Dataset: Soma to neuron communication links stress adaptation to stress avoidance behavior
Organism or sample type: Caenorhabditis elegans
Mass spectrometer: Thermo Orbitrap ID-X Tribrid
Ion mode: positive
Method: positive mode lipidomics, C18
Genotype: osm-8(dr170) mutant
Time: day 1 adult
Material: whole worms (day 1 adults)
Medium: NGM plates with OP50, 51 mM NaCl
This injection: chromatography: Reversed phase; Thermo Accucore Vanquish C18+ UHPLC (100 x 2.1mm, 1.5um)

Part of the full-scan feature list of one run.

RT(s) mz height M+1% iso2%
433 696.4827 1.0e5 - -
433 774.5275 8.9e4 - -
434 308.2067 1.3e5 - -
434 724.5145 1.0e5 - -
434 460.2693 9.0e4 - -
436 800.5798 5.3e5 50 -
436 836.5790 1.9e5 50 -
436 372.2380 1.7e5 - -
437 798.5277 4.8e5 46 -
437 814.5952 1.7e5 - -
437 886.6061 1.6e5 68 -
437 762.5636 1.1e5 - -
437 278.1597 1.1e5 - -
437 428.3005 1.1e5 - -
439 832.6058 2.0e5 69 -
439 524.3428 1.0e5 - -
440 584.4518 8.0e5 36 -
440 379.3933 7.0e5 33 -
440 419.3858 4.1e5 - -
440 442.4616 3.3e5 28 -
440 388.2693 3.1e5 - -
440 707.5931 2.2e5 - -
440 414.4303 1.7e5 - -
440 1102.7031 1.0e5 - -
440 442.2796 9.9e4 - -
442 830.5893 2.0e5 54 -
443 448.2903 5.1e5 - -
445 390.2485 5.5e5 - -
445 408.2590 5.4e5 - -
445 741.5256 4.6e5 30 -
445 334.2223 4.3e5 - -
445 729.5256 2.9e5 26 -
445 399.3831 2.9e5 - -
445 905.5144 2.9e5 - -
445 883.5321 2.2e5 - -
445 400.2328 1.2e5 - -
445 446.2382 1.1e5 - -
445 762.5024 9.1e4 - -
446 916.5481 3.0e5 52 -
446 888.5166 2.4e5 50 -
446 774.5039 1.7e5 62 -
446 365.2365 1.2e5 - -
446 267.1199 1.1e5 - -
446 703.5097 8.8e4 - -
448 760.5484 3.1e5 - -
448 929.5437 1.2e5 - -
448 690.5067 1.1e5 49 -
449 816.6108 1.3e5 - -
451 760.4908 5.3e5 45 -
451 366.3729 3.3e5 34 -
452 722.4753 1.1e5 70 -
452 647.4223 9.6e4 - -
454 476.3215 1.5e5 - -
454 810.5633 1.0e5 - -
455 788.5796 4.5e5 36 -
455 812.5794 2.4e5 - -
455 710.4907 1.5e5 - -
455 292.2118 9.1e4 - -
455 682.4590 8.9e4 - -
457 800.5797 4.1e5 - -
457 914.4306 2.1e5 68 -
457 886.3991 2.0e5 60 -
457 869.3719 1.5e5 - -
458 800.5198 7.4e5 35 -
458 728.5223 7.0e5 44 -
458 852.5732 2.2e5 37 -
458 838.5351 9.8e4 - -
460 886.6063 3.7e5 53 -
460 1102.2035 1.0e5 87 -
460 735.1375 8.9e4 - -
460 530.3322 8.9e4 - -
463 480.3165 1.2e5 - -
465 760.5485 3.2e5 47 -
465 758.5325 1.9e5 46 -
465 786.5279 9.2e4 - -
465 524.3428 8.8e4 - -
466 1017.1271 1.8e5 117 -
466 774.5275 1.2e5 - -
468 711.4939 7.9e5 41 -
468 786.5064 4.4e5 59 -
468 740.5456 3.5e5 50 -
468 814.5953 1.8e5 57 -
468 809.5437 1.4e5 - -
468 1050.3372 1.4e5 101 -
469 464.2852 3.7e5 - -
469 817.4985 2.1e5 - -
469 412.3782 1.5e5 - -
469 690.5064 1.2e5 - -
469 795.5173 1.0e5 - -
469 393.2679 9.2e4 - -
472 834.5636 1.8e5 47 -
474 836.5791 2.0e5 49 -
474 269.1384 1.3e5 - -
474 405.2675 1.3e5 - -
474 600.4680 1.0e5 - -
475 792.5535 8.0e5 45 17
475 710.4753 2.2e5 - -
475 766.5600 1.5e5 - -
475 461.2855 9.4e4 - -
477 728.5221 8.6e5 44 11
477 737.5099 5.1e5 44 -
477 351.2211 9.1e4 - -
477 1484.0050 8.9e4 - -
478 707.5697 1.6e5 - -
478 612.5559 1.4e5 - -
480 816.5531 3.8e5 54 -
481 472.4721 1.5e5 - -
481 571.3780 1.3e5 - -
481 359.2064 1.2e5 - -
481 842.5092 1.2e5 - -
481 502.3007 1.1e5 - -
481 281.2474 8.8e4 - -
483 804.5038 2.8e5 52 -
483 804.5135 1.8e5 - -
483 852.5512 1.6e5 76 -
483 804.4903 1.1e5 - -
483 843.5129 1.1e5 - -
483 760.5478 9.4e4 - -
483 698.4755 8.8e4 - -
484 354.3729 3.7e5 - -
484 824.5908 2.8e5 46 27
484 813.5383 1.9e5 - -
484 788.0053 1.3e5 - -
484 815.5423 1.1e5 - -
486 738.5037 1.6e5 41 -
487 802.5956 3.4e5 55 -
489 839.5541 4.5e5 36 -
489 736.4913 2.2e5 46 -
489 786.5067 1.8e5 - -
489 844.5100 1.3e5 - -
489 814.5014 1.1e5 - -
489 867.5856 9.8e4 - -
489 442.2796 9.0e4 - -
490 705.5539 2.1e5 - -
490 776.5194 1.8e5 53 -
490 336.2380 1.5e5 - -
490 449.2942 1.3e5 - -
492 414.2846 1.1e5 - -
492 745.7185 8.9e4 - -
493 836.5794 1.5e5 64 -
495 888.5590 4.3e5 44 -
495 750.5274 1.2e5 - -
495 796.5119 1.1e5 - -
495 271.1150 9.5e4 - -
497 435.3807 2.9e5 - -
497 294.1910 2.3e5 - -
497 395.3881 1.9e5 - -
498 724.4903 1.4e5 - -
498 412.3056 1.3e5 - -
498 342.2274 1.2e5 - -
498 488.3579 1.1e5 - -
500 788.5433 1.9e5 - -
500 427.3780 1.0e5 - -
500 345.1519 1.0e5 - -
500 459.2200 8.8e4 - -
501 790.5377 1.4e5 - -
501 434.3109 1.4e5 - -
501 797.5440 9.7e4 - -
504 480.4773 3.6e5 - -
504 800.5434 2.1e5 57 -
504 465.2891 8.8e4 - -
506 818.5694 3.2e5 62 -
506 532.3478 9.3e4 - -
506 393.2312 9.2e4 - -
507 447.3467 3.5e5 30 -
507 492.4046 2.5e5 - -
507 686.4750 2.1e5 34 -
507 767.6139 1.7e5 - -
509 411.4195 3.0e5 - -
509 814.5955 2.6e5 51 -
509 752.5219 2.2e5 50 -
509 410.3991 1.3e5 - -
509 726.5024 9.5e4 - -
510 888.6219 4.2e5 53 -
512 802.5354 4.7e5 43 -
512 362.2975 1.8e5 52 -
512 783.5629 1.6e5 - -
512 760.5484 1.6e5 57 -
512 850.2507 9.5e4 - -
513 514.4827 2.7e5 39 -
513 814.5589 1.6e5 - -
515 902.5747 1.5e5 46 -
515 448.3267 9.0e4 - -
516 914.5747 8.0e5 56 18
516 897.5480 1.2e5 - -
516 269.1385 1.1e5 - -
518 724.4906 5.2e5 49 -
518 674.4750 2.3e5 45 -
519 886.5131 6.8e5 64 31
519 858.4817 4.7e5 68 26
521 899.5087 2.7e5 65 -
521 776.5432 2.2e5 44 -
521 928.5603 9.2e4 72 -
521 802.5954 9.2e4 - -
522 827.5543 2.7e5 - -
522 712.4909 2.6e5 51 -
525 782.5599 8.5e5 - -
527 343.2114 1.2e5 - -
527 838.6072 9.9e4 - -
528 828.5513 7.9e5 49 -
528 878.5751 1.8e5 - -
530 864.6216 3.3e5 61 -
530 893.6734 9.7e4 - -
532 793.5084 1.5e5 - -
532 879.6584 1.5e5 - -
532 815.0371 1.5e5 - -
532 874.5573 1.4e5 - -
532 804.0460 1.3e5 - -
532 830.5103 1.2e5 - -
532 896.5380 1.2e5 - -
532 909.6689 1.2e5 - -
532 764.5434 1.1e5 - -
532 826.6081 1.1e5 - -
533 792.5950 1.5e5 - -
535 852.5512 2.3e5 55 -
535 711.5409 1.3e5 - -
536 692.5221 4.3e5 52 -
536 762.5640 1.7e5 54 -
536 1159.2184 1.3e5 - -
536 840.5507 8.8e4 - -
538 374.2536 2.9e5 - -
538 752.5199 2.3e5 46 -
538 724.4907 2.0e5 45 -
539 698.4987 1.1e5 - -
541 444.2954 1.7e5 - -
541 726.5298 1.5e5 - -
542 466.3008 2.0e5 - -
542 366.2485 1.6e5 - -
542 814.5591 1.5e5 - -
542 654.5302 1.2e5 - -
542 419.2467 8.8e4 - -
544 788.5221 4.9e5 53 -
544 386.2536 2.1e5 - -
544 464.3732 8.7e4 - -
545 826.5588 4.9e5 53 -
545 662.4752 3.3e5 49 -
545 377.2282 9.8e4 - -
547 770.5598 7.7e5 - -
547 790.5353 4.2e5 57 -
547 420.2954 1.2e5 - -
548 750.5063 3.7e5 - -
548 700.4908 3.3e5 44 -
550 847.6029 5.5e5 47 -
550 570.5467 1.3e5 - -
550 465.2891 8.9e4 - -
551 420.2590 5.7e5 - -
551 404.2641 5.6e5 - -
551 778.5356 4.9e5 54 -
551 402.2485 2.7e5 - -
551 476.2851 2.5e5 - -
551 442.2646 1.0e5 - -
551 496.3114 9.2e4 - -
551 433.2542 9.1e4 - -
551 486.3058 9.0e4 - -
551 433.2990 8.7e4 - -
553 885.5479 4.4e5 44 -
553 907.5302 4.4e5 55 -
553 478.3008 2.8e5 21 -
553 930.6062 2.6e5 - -
553 625.5188 2.4e5 49 -
553 506.3321 1.9e5 - -
553 424.2540 1.9e5 - -
553 490.3373 1.7e5 - -
553 482.2957 1.7e5 - -
553 928.5903 1.5e5 - -
553 740.5202 1.3e5 - -
553 1088.6824 8.9e4 - -
554 712.4909 2.6e5 43 -
554 438.2696 2.4e5 - -
554 548.3428 1.2e5 - -
554 386.2172 1.1e5 - -
554 524.3064 9.8e4 - -
554 452.2852 9.5e4 - -
556 450.3060 2.1e5 - -
556 494.2958 2.0e5 - -
556 377.2363 1.2e5 - -
556 787.5591 1.0e5 - -
556 546.3634 9.7e4 - -
556 460.2693 9.0e4 - -
557 790.5591 3.3e5 60 -
557 389.2727 8.8e4 - -
559 738.5068 3.8e5 50 -
559 688.4906 2.8e5 - -
559 372.2743 1.6e5 - -
559 488.3216 1.5e5 - -
560 752.5167 1.7e5 39 -
562 854.5670 3.3e5 51 -
562 764.5219 2.1e5 47 -
563 612.4832 3.6e5 44 -
563 447.4172 3.2e5 - -
563 470.4930 2.6e5 - -
565 790.5354 7.3e5 56 -
565 407.4246 4.8e5 40 -
565 826.6069 4.0e5 43 -
565 442.4617 2.5e5 - -
565 276.1440 1.2e5 - -
567 802.5357 5.8e5 52 -
567 783.5622 2.3e5 - -
567 727.5101 8.7e4 - -
568 838.6069 3.2e5 46 -
570 816.6116 2.5e5 49 -
571 818.0609 4.7e5 - -
571 844.5252 3.5e5 30 -
571 817.5573 2.8e5 - -
571 893.6734 2.3e5 62 -
571 807.5321 2.2e5 - -
571 427.4145 2.0e5 - -
571 1220.3416 2.0e5 133 -
571 923.6838 1.9e5 - -
571 907.6884 1.3e5 59 -
571 1231.8341 1.2e5 - -
571 353.2316 1.0e5 - -
571 309.1694 9.5e4 - -
573 778.5350 2.9e5 - -
573 829.0529 2.3e5 - -
573 806.5051 2.2e5 - -
573 910.5536 1.5e5 77 -
574 688.4908 3.7e5 52 -
574 650.4755 1.6e5 - -
574 814.6053 1.4e5 81 -
576 512.4671 4.6e5 43 -
579 804.5508 7.6e5 53 -
579 703.5745 5.6e5 40 -
579 840.6220 4.5e5 51 -
579 286.1648 9.1e4 - -
580 811.5590 1.3e5 - -
580 532.3478 9.1e4 - -
582 764.5423 5.6e5 44 78
582 787.6184 5.3e5 46 -
582 758.5806 4.3e5 - -
582 785.6026 2.8e5 52 -
582 378.2485 2.3e5 - -
582 1486.1065 2.2e5 77 65
583 368.3885 5.9e5 29 -
583 816.5509 5.5e5 - -
583 852.6219 3.5e5 49 -
583 802.6065 2.6e5 71 -
583 466.3008 2.2e5 - -
583 504.2801 1.1e5 - -
583 548.3790 9.8e4 - -
585 814.5584 1.6e5 - -
586 465.2890 9.2e4 - -
588 399.3368 5.7e5 41 -
588 820.5846 3.4e5 54 -
588 629.4564 1.2e5 - -
589 714.5066 5.6e5 44 -
589 676.4908 4.7e5 37 -
589 366.2484 1.5e5 - -
591 854.5665 3.2e5 54 -
591 518.2957 9.9e4 - -
592 328.2118 1.4e5 - -
592 791.5550 1.3e5 - -
592 816.5749 1.1e5 - -
592 377.2283 9.7e4 - -
594 792.5536 3.7e5 51 -
594 376.2692 1.7e5 - -
594 1106.7824 1.6e5 73 -
594 267.1200 1.0e5 - -
595 739.5259 4.7e5 63 16
595 553.8948 2.6e5 55 -
595 768.5768 2.2e5 41 -
595 916.5905 1.2e5 - -
597 294.1910 1.9e5 - -
597 357.1519 8.8e4 - -
597 271.1150 8.7e4 - -
598 352.2329 3.5e5 - -
598 688.4907 2.9e5 - -
600 640.5874 4.2e5 47 -
602 726.5068 6.7e5 42 -
602 441.2094 8.9e4 - -
603 703.5746 3.7e5 48 -
603 760.4883 3.2e5 50 -
605 1482.0526 2.1e5 85 -
605 1489.1036 1.3e5 - -
606 802.6064 5.3e5 43 -
606 841.5699 3.4e5 51 -
606 775.5592 1.7e5 - -
606 273.1696 9.2e4 - -
606 782.5314 9.1e4 - -
608 840.6219 5.7e5 50 18
608 730.5377 1.5e5 - -
608 761.5322 1.1e5 - -
609 604.3697 5.8e5 36 -
609 427.2512 5.7e5 - -
609 786.5039 5.0e5 45 16
609 778.5588 4.4e5 51 -
609 632.4007 1.7e5 - -
609 609.3250 1.6e5 - -
609 569.3327 1.4e5 - -
609 782.5209 1.1e5 - -
609 491.2956 9.7e4 - -
609 782.6164 9.6e4 - -
611 587.3431 3.5e5 38 -
611 735.6008 2.7e5 46 -
611 589.5187 8.8e4 - -
612 714.5067 2.9e5 48 -
612 781.6442 9.4e4 63 -
614 852.6216 4.7e5 57 -
614 552.3378 9.1e4 - -
615 792.5509 5.9e5 59 -
